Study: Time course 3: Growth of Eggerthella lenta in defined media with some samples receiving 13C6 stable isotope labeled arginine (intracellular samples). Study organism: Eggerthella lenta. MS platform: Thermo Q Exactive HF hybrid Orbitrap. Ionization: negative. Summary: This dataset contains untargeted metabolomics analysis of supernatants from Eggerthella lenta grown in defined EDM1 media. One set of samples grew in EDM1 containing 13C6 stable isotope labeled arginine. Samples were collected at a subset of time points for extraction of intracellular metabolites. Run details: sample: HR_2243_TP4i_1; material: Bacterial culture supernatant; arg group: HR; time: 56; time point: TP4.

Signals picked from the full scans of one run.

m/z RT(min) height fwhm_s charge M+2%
240.9110 2.70 5.2e4 100 - -
339.8386 2.70 4.8e4 117 - -
214.9360 2.70 1.7e4 10 - -
151.0226 2.70 1.7e4 4 - -
125.8732 2.70 1.4e4 46 - -
210.8675 2.70 1.3e4 21 - -
191.0734 2.71 8.4e4 4 - -
145.0315 2.71 5.9e4 5 - -
161.0432 2.71 2.7e4 6 - -
98.9069 2.71 2.6e4 78 - -
190.0769 2.71 2.3e4 3 - -
214.8218 2.71 1.8e4 13 - -
231.8659 2.71 1.7e4 13 - -
144.0350 2.71 1.5e4 4 - -
187.8141 2.71 1.5e4 19 - -
138.0197 2.71 1.4e4 33 - -
205.0505 2.71 1.4e4 7 - -
163.0396 2.71 1.3e4 5 - -
326.8304 2.72 1.7e4 47 - -
189.0385 2.72 1.6e4 4 - -
140.9861 2.73 5.4e4 7 - -
233.0456 2.73 1.8e4 4 - -
160.0471 2.73 1.4e4 5 - -
260.9164 2.73 1.4e4 55 - -
160.9356 2.76 5.1e4 41 - -
112.9806 2.76 1.6e4 6 - -
217.0716 2.76 1.3e4 8 - -
168.0129 2.77 1.4e4 26 - -
236.0787 2.78 9.1e4 10 - -
263.8527 2.78 2.3e4 38 - -
106.0165 2.78 1.9e4 20 - -
188.1116 2.78 1.9e4 10 - -
150.0234 2.78 1.7e4 18 - -
203.0160 2.78 1.3e4 17 - -
218.0132 2.79 3.8e4 10 - -
249.0212 2.79 3.5e4 13 - -
179.0146 2.81 4.9e4 18 - -
61.9798 2.81 4.1e4 10 - -
178.0183 2.81 3.9e4 22 - -
177.0191 2.81 3.4e4 13 - -
112.9648 2.81 3.2e4 11 - -
131.0136 2.81 2.4e4 10 - -
195.0115 2.81 2.0e4 20 - -
112.9902 2.81 2.0e4 11 - -
190.8824 2.81 2.0e4 8 - -
175.0206 2.81 1.5e4 14 - -
202.0194 2.81 1.3e4 12 - -
203.0214 2.82 7.6e4 15 - -
159.0086 2.82 5.4e4 14 - -
151.0228 2.82 4.8e4 18 - -
158.0122 2.82 4.6e4 15 - -
248.0249 2.82 3.6e4 12 - -
221.0262 2.82 1.8e4 14 - -
157.0507 2.82 1.3e4 18 - -
190.9759 2.83 2.4e4 38 - -
130.0172 2.83 1.8e4 11 - -
135.0081 2.83 1.8e4 9 - -
222.0255 2.83 1.4e4 12 - -
91.0194 2.84 5.1e4 22 - -
196.0079 2.84 3.8e4 20 - -
133.9918 2.84 3.4e4 10 - -
150.0264 2.86 2.3e4 16 - -
112.9806 2.86 1.6e4 6 - -
131.0194 2.86 1.6e4 19 - -
247.0286 2.86 1.4e4 13 - -
184.9932 2.86 1.3e4 27 - -
102.9489 2.87 2.0e5 38 - -
104.0209 2.87 2.0e5 20 - -
132.0158 2.87 1.3e5 21 - -
130.0510 2.87 1.0e5 63 - -
134.0143 2.87 9.2e4 23 - -
88.0089 2.87 7.5e4 27 - -
140.9862 2.87 5.1e4 9 - -
107.0130 2.87 3.3e4 26 - -
103.0246 2.87 2.7e4 13 - -
238.9125 2.87 2.6e4 24 - -
176.0229 2.87 2.3e4 13 - -
161.0071 2.87 2.0e4 14 - -
151.0198 2.87 2.0e4 14 - -
220.0297 2.87 1.9e4 11 - -
219.0102 2.87 1.9e4 17 - -
164.9840 2.87 1.7e4 18 - -
136.8937 2.87 1.3e4 17 - -
138.9876 2.88 4.3e4 35 - -
247.0052 2.88 3.3e4 20 - -
205.8399 2.88 2.9e4 95 - -
246.0088 2.88 1.5e4 23 - -
174.0242 2.88 1.5e4 8 - -
207.0183 2.88 1.3e4 10 - -
61.0102 2.89 7.8e4 25 - -
60.0138 2.89 1.5e4 24 - -
90.9886 2.92 4.2e4 10 - -
178.0510 2.92 1.8e4 17 - -
190.8822 2.92 1.8e4 6 - -
212.0209 2.92 1.6e4 6 - -
183.0823 2.93 1.4e4 13 - -
159.9392 2.95 1.3e4 50 - -
202.9982 2.96 3.4e4 37 - -
91.0084 2.96 1.6e4 7 - -
301.8264 2.98 1.4e4 21 - -
